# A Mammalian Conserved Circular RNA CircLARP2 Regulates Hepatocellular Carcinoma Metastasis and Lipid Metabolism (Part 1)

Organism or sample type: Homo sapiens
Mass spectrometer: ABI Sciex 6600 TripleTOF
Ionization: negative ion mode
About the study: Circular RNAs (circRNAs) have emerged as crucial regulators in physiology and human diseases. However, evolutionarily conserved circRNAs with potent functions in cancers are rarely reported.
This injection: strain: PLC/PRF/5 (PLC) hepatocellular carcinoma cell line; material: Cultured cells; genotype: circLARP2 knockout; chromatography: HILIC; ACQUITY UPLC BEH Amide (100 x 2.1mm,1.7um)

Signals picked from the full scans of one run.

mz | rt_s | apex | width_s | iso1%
227.204 | 1 | 1.1e3 | 3 | -
223.030 | 3 | 1.0e3 | 2 | -
213.185 | 4 | 1.2e3 | 21 | -
241.218 | 4 | 9.3e2 | 9 | -
143.109 | 4 | 4.3e3 | 2 | -
183.004 | 4 | 1.1e3 | 3 | -
135.045 | 4 | 9.8e2 | 4 | -
265.148 | 4 | 2.0e3 | 16 | -
220.145 | 4 | 1.8e3 | 7 | -
166.049 | 4 | 1.0e3 | 4 | -
666.054 | 5 | 1.0e3 | 8 | -
172.142 | 5 | 1.4e3 | 24 | -
381.114 | 6 | 1.1e3 | 2 | -
154.947 | 7 | 1.9e3 | 10 | 12
183.001 | 7 | 1.1e3 | 4 | 10
227.202 | 8 | 1.1e3 | 3 | -
135.971 | 9 | 3.5e3 | 19 | -
239.128 | 9 | 1.3e3 | 8 | -
183.137 | 10 | 2.1e3 | 6 | -
183.005 | 10 | 1.7e3 | 7 | -
305.084 | 11 | 2.8e3 | 4 | -
231.947 | 11 | 1.6e3 | 2 | -
305.078 | 11 | 1.6e3 | 7 | -
149.024 | 11 | 1.1e3 | 11 | -
119.950 | 11 | 9.4e2 | 4 | -
129.093 | 12 | 1.4e3 | 23 | -
197.019 | 12 | 9.4e2 | 13 | -
196.013 | 12 | 9.4e2 | 3 | -
185.155 | 12 | 3.0e3 | 9 | -
213.054 | 14 | 3.6e3 | 5 | 17
220.148 | 14 | 1.8e3 | 5 | -
154.948 | 14 | 1.5e3 | 14 | -
137.026 | 14 | 9.3e2 | 3 | -
233.153 | 14 | 3.2e3 | 4 | -
219.179 | 15 | 1.5e3 | 3 | -
199.169 | 15 | 2.7e3 | 17 | -
227.204 | 15 | 1.3e3 | 5 | -
223.030 | 15 | 1.2e3 | 4 | -
141.925 | 15 | 1.4e3 | 10 | -
176.984 | 15 | 1.1e3 | 2 | -
135.045 | 15 | 9.4e2 | 11 | -
250.145 | 16 | 1.9e3 | 9 | -
265.145 | 16 | 1.8e3 | 1 | -
172.957 | 16 | 1.2e3 | 9 | -
232.925 | 16 | 1.1e3 | 2 | -
149.026 | 16 | 9.4e2 | 3 | -
196.011 | 16 | 1.5e3 | 6 | -
158.124 | 16 | 1.4e3 | 2 | -
137.023 | 16 | 9.2e2 | 9 | -
232.922 | 17 | 1.3e3 | 14 | -
255.233 | 17 | 3.4e3 | 14 | -
233.157 | 17 | 2.6e3 | 4 | -
166.050 | 17 | 1.4e3 | 16 | -
138.019 | 17 | 2.4e3 | 12 | -
220.146 | 17 | 1.9e3 | 11 | -
166.014 | 17 | 1.5e3 | 15 | -
231.943 | 18 | 2.3e3 | 8 | -
233.153 | 18 | 2.6e3 | 9 | 26
227.201 | 18 | 1.2e3 | 7 | -
501.197 | 18 | 9.7e2 | 3 | -
82.954 | 19 | 3.9e3 | 3 | -
185.156 | 19 | 2.8e3 | 6 | -
94.981 | 19 | 2.0e3 | 18 | -
235.099 | 19 | 1.7e3 | 3 | -
232.926 | 19 | 9.2e2 | 5 | -
283.108 | 20 | 8.2e3 | 2 | -
239.069 | 20 | 2.4e3 | 7 | 10
84.951 | 20 | 1.0e3 | 3 | -
215.037 | 20 | 3.5e3 | 4 | -
692.123 | 20 | 3.4e3 | 5 | 49
329.143 | 20 | 1.2e3 | 4 | -
236.097 | 20 | 1.0e3 | 6 | -
122.031 | 20 | 9.3e2 | 17 | -
248.988 | 21 | 6.6e3 | 3 | -
257.047 | 21 | 6.1e3 | 3 | -
197.019 | 21 | 5.5e3 | 5 | -
271.984 | 21 | 3.8e3 | 3 | -
335.226 | 21 | 1.9e3 | 3 | -
347.223 | 21 | 1.9e3 | 4 | -
338.206 | 22 | 5.4e3 | 3 | -
79.958 | 22 | 3.5e3 | 7 | -
349.241 | 22 | 2.9e3 | 3 | -
93.034 | 22 | 2.3e3 | 5 | -
475.147 | 22 | 1.6e3 | 3 | -
279.163 | 22 | 1.6e3 | 3 | -
199.009 | 22 | 9.9e2 | 7 | -
203.002 | 22 | 7.0e3 | 7 | 14
350.121 | 22 | 6.7e3 | 3 | -
321.208 | 22 | 5.4e3 | 4 | 34
189.045 | 22 | 4.4e3 | 3 | -
409.262 | 22 | 3.8e3 | 5 | -
115.021 | 22 | 2.8e3 | 4 | -
379.065 | 22 | 2.4e3 | 4 | -
550.278 | 22 | 1.5e3 | 3 | -
268.069 | 22 | 1.4e3 | 3 | -
217.017 | 23 | 4.1e3 | 4 | -
367.219 | 23 | 2.7e3 | 3 | -
186.463 | 23 | 1.6e3 | 4 | -
227.993 | 23 | 1.6e3 | 5 | -
345.134 | 23 | 9.6e2 | 3 | -
